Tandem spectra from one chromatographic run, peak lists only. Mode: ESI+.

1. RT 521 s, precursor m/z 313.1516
313.149/4243; 296.203/531; 296.196/213;
212.119/360; 205.087/3891; 149.023/9999;
91.056/7314; 65.041/465; 59.063/316

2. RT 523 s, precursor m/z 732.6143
732.609/9999; 730.249/91; 715.586/1188;
714.621/67; 697.593/105; 697.561/370;
599.529/174; 599.495/569; 573.481/767;
547.334/69; 545.448/78; 517.424/67;
515.397/171; 493.413/74; 491.410/186;
489.387/56; 461.395/54; 461.366/216;
459.349/162; 439.379/189; 437.363/705;
435.344/835; 433.338/384; 433.320/292;
411.349/229; 411.330/51; 409.338/102;
337.289/54; 184.073/420; 133.083/68

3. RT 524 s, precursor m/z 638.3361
621.329/1755; 621.300/3845; 620.630/9999;
620.606/780; 619.616/4438; 603.533/1153;
602.600/1153; 565.241/558; 509.198/1766;
340.349/289; 339.290/721; 265.270/637;
264.279/763; 264.264/254; 251.252/1116;
250.254/1362; 236.242/241; 215.144/345

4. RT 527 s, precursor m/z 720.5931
720.587/9999; 703.574/1736; 685.560/196;
660.646/192; 579.539/2477; 559.476/177;
425.367/289; 423.345/282; 369.353/8139;
335.224/1182; 317.211/644; 308.292/197;
271.254/205; 233.225/190; 184.073/334;
161.128/214; 59.064/206

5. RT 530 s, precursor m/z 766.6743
766.675/9999; 764.222/133; 708.583/384;
706.507/512; 706.368/128; 665.473/372;
609.398/238; 581.531/638; 580.533/348;
184.079/196; 184.066/131; 102.131/597;
88.115/542

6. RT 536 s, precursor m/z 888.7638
888.754/7265; 871.728/454; 870.736/364;
853.724/9999; 835.725/520; 632.497/499;
606.477/298; 605.468/236; 599.501/491;
597.487/1099; 578.532/233; 577.523/261;
575.501/834; 573.486/747; 571.470/213;
261.225/225

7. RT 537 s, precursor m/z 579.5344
579.536/1280; 301.142/9999

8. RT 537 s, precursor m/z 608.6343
608.637/9999; 591.581/190; 590.655/253;
590.628/1586; 496.277/406; 340.361/1032;
313.144/184; 286.307/739; 268.328/128;
268.299/2549; 149.025/270; 111.114/137

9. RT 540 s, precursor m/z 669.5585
669.567/9999; 634.587/550; 369.388/184;
369.351/7026; 367.341/244; 301.224/470;
301.174/166; 287.283/513; 285.254/215;
283.231/214; 243.214/149; 221.228/142;
219.210/236; 177.164/170; 161.134/162;
161.122/182; 147.113/657; 95.087/155

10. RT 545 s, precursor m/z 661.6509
661.650/1735; 644.616/400; 626.611/9999;
624.613/262; 379.322/307; 369.357/807;
346.340/1150; 301.144/1073; 293.214/449

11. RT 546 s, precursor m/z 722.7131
722.711/9999; 720.408/183; 720.220/110;
705.600/145; 705.501/196; 705.476/109;
663.456/434; 623.678/136; 607.560/487;
581.571/263; 575.500/441; 563.488/129;
561.478/291; 551.316/96; 549.477/160;
547.499/287; 533.448/189; 521.447/327;
477.370/119; 465.399/199; 463.374/235;
452.212/174; 451.381/174; 449.358/697;
437.358/171; 425.379/538; 425.361/743;
423.363/136; 423.343/387; 398.266/95;
397.279/176; 369.357/367; 366.316/130;
184.070/178; 102.128/96; 59.063/837

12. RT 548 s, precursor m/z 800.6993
800.688/9999; 798.125/1857; 783.587/1381;
782.742/1380; 715.618/880; 715.578/8794;
391.281/651; 184.074/2167; 102.127/1744;
88.114/2997

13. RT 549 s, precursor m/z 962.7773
962.765/9999; 945.755/56; 927.748/2112;
919.751/148; 861.696/72; 819.635/52;
684.607/208; 665.505/126; 663.506/110;
651.547/140; 647.519/78; 647.507/62;
645.505/140; 645.475/135; 638.443/62;
625.516/566; 623.509/359; 613.541/61;
603.525/83; 601.523/1208; 599.518/119;
599.496/82; 469.371/53; 339.277/72;
311.242/75; 285.222/124; 199.148/52

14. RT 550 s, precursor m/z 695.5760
695.581/9999; 678.512/178; 580.537/7055;
579.545/161; 407.260/178; 369.352/2037;
327.261/273; 327.245/274; 309.240/281;
175.144/196

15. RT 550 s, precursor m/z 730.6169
730.619/2151; 695.604/1135; 695.576/4521;
369.358/9999; 259.229/308; 245.150/299;
243.216/224; 243.200/224; 215.181/316;
161.134/737; 147.117/232

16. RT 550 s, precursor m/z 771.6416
771.642/9999; 711.593/1300; 711.564/2961;
709.566/1081; 689.614/1137; 689.564/1493;
630.571/544; 611.874/268; 431.268/450;
184.075/73; 59.063/666

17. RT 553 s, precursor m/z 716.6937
716.690/9999; 699.605/603; 433.353/73;
429.299/73; 59.063/1191

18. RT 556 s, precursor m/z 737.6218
735.264/682; 720.622/801; 702.572/632;
604.538/1903; 579.543/457; 576.507/9697;
575.506/2422; 550.487/1448; 548.477/2461;
547.470/1008; 522.458/945; 520.441/4923;
519.442/1671; 492.416/2540; 491.412/1341;
466.395/1124; 465.394/922; 464.379/7006;
463.378/4354; 440.383/9999; 439.378/6326;
438.364/4137; 437.364/3220; 263.237/471;
59.062/1544

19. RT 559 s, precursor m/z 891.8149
874.757/255; 856.748/9999; 855.741/203;
838.742/798; 600.506/1445; 599.505/672;
578.522/1582; 577.518/877; 576.507/240;
574.491/981; 573.488/542; 261.222/388

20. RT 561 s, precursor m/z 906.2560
906.263/9999; 889.253/108; 889.223/69;
871.747/88; 870.758/183; 870.712/61;
846.579/67; 651.177/59; 649.515/120;
633.472/66; 623.512/150; 623.492/97;
606.478/159; 604.539/91; 603.530/75;
588.499/96; 578.536/103; 578.514/58;
577.523/214; 575.504/99; 549.466/62;
503.105/85; 503.086/57; 429.089/1417;
415.033/74; 400.975/55; 355.072/939;
341.016/322; 339.300/61; 295.101/102;
293.209/88; 281.052/321; 267.004/78;
221.085/280; 207.036/76

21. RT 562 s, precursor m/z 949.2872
949.290/9999; 931.741/124; 767.646/56;
666.516/131; 617.538/76; 59.064/203

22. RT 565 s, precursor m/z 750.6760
750.671/9999; 748.267/89; 748.169/63;
732.712/57; 589.517/76; 575.503/232;
563.500/86; 561.496/202; 549.502/61;
533.455/83; 493.421/74; 491.422/95;
491.404/140; 479.417/101; 477.395/320;
463.378/74; 453.394/498; 451.374/190;
263.235/52; 88.113/1594

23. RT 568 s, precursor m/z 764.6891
747.665/290; 747.644/663; 663.452/819;
607.398/765; 579.532/2069; 575.505/2889;
551.327/332; 549.493/269; 547.472/8918;
521.457/5418; 519.441/3930; 493.426/9999;
491.415/1050; 467.410/2451; 465.396/4839;
263.231/315; 237.220/327; 102.128/1813

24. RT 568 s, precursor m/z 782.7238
780.047/573; 747.632/561; 747.600/935;
723.490/1655; 599.532/838; 599.503/502;
577.512/1479; 552.506/643; 551.520/3005;
551.496/3956; 523.477/939; 523.457/1755;
495.450/1217; 264.271/667; 184.072/9999;
88.111/1939; 59.063/563

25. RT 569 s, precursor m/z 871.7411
871.731/9999; 867.947/51; 615.501/1219;
591.487/63; 589.480/677; 577.518/709;
575.510/73; 351.248/57; 277.217/254;
184.076/56

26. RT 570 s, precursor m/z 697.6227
697.621/9999; 695.363/91; 680.630/812;
662.645/178; 637.300/262; 615.470/514;
582.554/1377; 370.374/466; 370.347/333;
369.363/299; 147.110/84; 59.062/634

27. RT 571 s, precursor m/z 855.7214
855.713/9999; 838.659/88; 819.669/58;
819.592/116; 795.556/85; 770.672/70;
770.640/1035; 769.641/56; 600.512/285;
599.504/99; 599.478/74; 566.534/96;
558.475/143; 551.509/166; 313.276/54;
59.064/262

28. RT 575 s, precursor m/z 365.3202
320.298/8567; 320.288/8567; 300.872/2766;
253.201/5075; 239.181/4934; 203.056/2272;
183.116/2158; 159.118/4025; 157.099/9999;
149.022/1947; 86.100/5922; 59.062/8580

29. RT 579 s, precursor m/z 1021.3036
1021.304/9999; 59.061/170

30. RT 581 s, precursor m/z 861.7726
844.710/3102; 843.737/327; 826.713/243;
616.519/227; 603.528/207; 590.481/428;
588.466/410; 578.516/2239; 577.516/984;
576.523/254; 576.503/794; 575.492/314;
574.499/366; 573.494/320; 562.457/367;
561.446/250; 552.508/1451; 551.512/840;
551.484/264; 550.487/9999; 549.489/5458;
313.274/308; 88.111/210

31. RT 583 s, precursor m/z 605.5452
605.549/9999; 265.248/118; 183.025/294

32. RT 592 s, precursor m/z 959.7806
959.790/9999; 956.745/83; 901.762/85;
901.714/356; 901.664/67; 900.676/71;
899.728/241; 899.680/1267; 874.701/920;
823.692/53; 664.455/180; 663.472/83;
599.498/54; 59.064/251

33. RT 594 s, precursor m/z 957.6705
957.663/9999; 940.809/135; 939.868/203;
913.708/200; 899.715/5283; 875.724/868;
875.689/196; 823.706/380; 823.669/190;
637.517/418; 636.519/390; 612.520/164;
611.493/437

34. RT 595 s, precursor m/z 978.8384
978.827/9999; 975.680/109; 961.868/108;
961.793/108; 943.818/203; 943.783/870;
925.804/295; 925.743/142; 918.654/71;
904.739/70; 893.738/777; 893.695/139;
850.730/102; 793.644/98; 673.508/121;
597.504/142; 597.485/57; 369.362/89;
102.127/1047; 88.114/51

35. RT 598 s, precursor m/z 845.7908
843.045/487; 828.716/7780; 810.707/1524;
604.542/213; 602.522/1673; 601.516/709;
600.507/8018; 599.504/3413; 576.507/2108;
575.505/965; 574.491/5560; 573.487/3033;
572.475/5168; 571.472/2524; 550.491/7774;
549.487/4369; 548.476/9999; 547.472/5761;
546.460/3695; 545.456/2090; 522.460/262;
337.274/215; 313.274/247; 311.256/242;
285.243/218; 263.237/329; 262.224/369;
261.221/728; 243.209/302

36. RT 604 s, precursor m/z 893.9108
876.769/9105; 876.729/5601; 858.766/4852;
858.705/2673; 858.683/2079; 828.699/2043;
828.677/6470; 827.697/4034; 825.716/2718;
825.691/9999; 621.497/3539; 619.559/1766;
606.566/1747; 606.540/4368; 606.509/2330;
605.550/7568; 605.515/4366; 604.541/6400;
602.516/3484; 598.478/2315; 596.486/4044;
593.502/2305; 580.523/4967; 579.531/1709;
578.519/8821; 577.513/5970; 576.534/2556;
576.498/4261; 576.380/1704; 575.511/6240;
575.382/2553; 549.492/6654; 295.058/2032;
117.101/2249; 89.117/1962; 88.112/9435

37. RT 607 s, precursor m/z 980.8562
980.857/9999; 575.501/65; 102.127/1389

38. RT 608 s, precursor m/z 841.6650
841.671/9999; 825.693/393; 599.504/89;
587.603/88; 585.494/88; 265.266/119;
264.273/148; 262.255/89

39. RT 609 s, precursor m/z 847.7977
845.051/611; 830.730/4437; 812.718/858;
604.536/616; 603.534/285; 602.521/8025;
601.518/4260; 578.522/643; 577.517/333;
576.505/7936; 575.502/5234; 574.490/8780;
573.486/5675; 552.508/655; 551.502/367;
550.489/9999; 549.486/7556; 548.474/7263;
547.471/5110; 313.274/278; 264.240/362;
263.237/667; 245.226/231; 237.222/220

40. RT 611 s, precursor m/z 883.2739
883.279/9999; 877.727/4799; 864.752/508;
621.480/431; 612.879/950; 611.878/1614;
610.891/698; 610.864/1138; 603.548/566;
602.552/471; 602.529/753; 601.536/282;
601.510/188; 600.519/1162; 600.498/914;
599.511/235; 599.485/657; 597.495/422;
597.463/281; 581.836/463; 580.823/1235;
579.839/785; 579.819/1690; 578.840/989;
578.810/1642; 340.310/142; 197.089/162

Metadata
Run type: pooled QC
Project: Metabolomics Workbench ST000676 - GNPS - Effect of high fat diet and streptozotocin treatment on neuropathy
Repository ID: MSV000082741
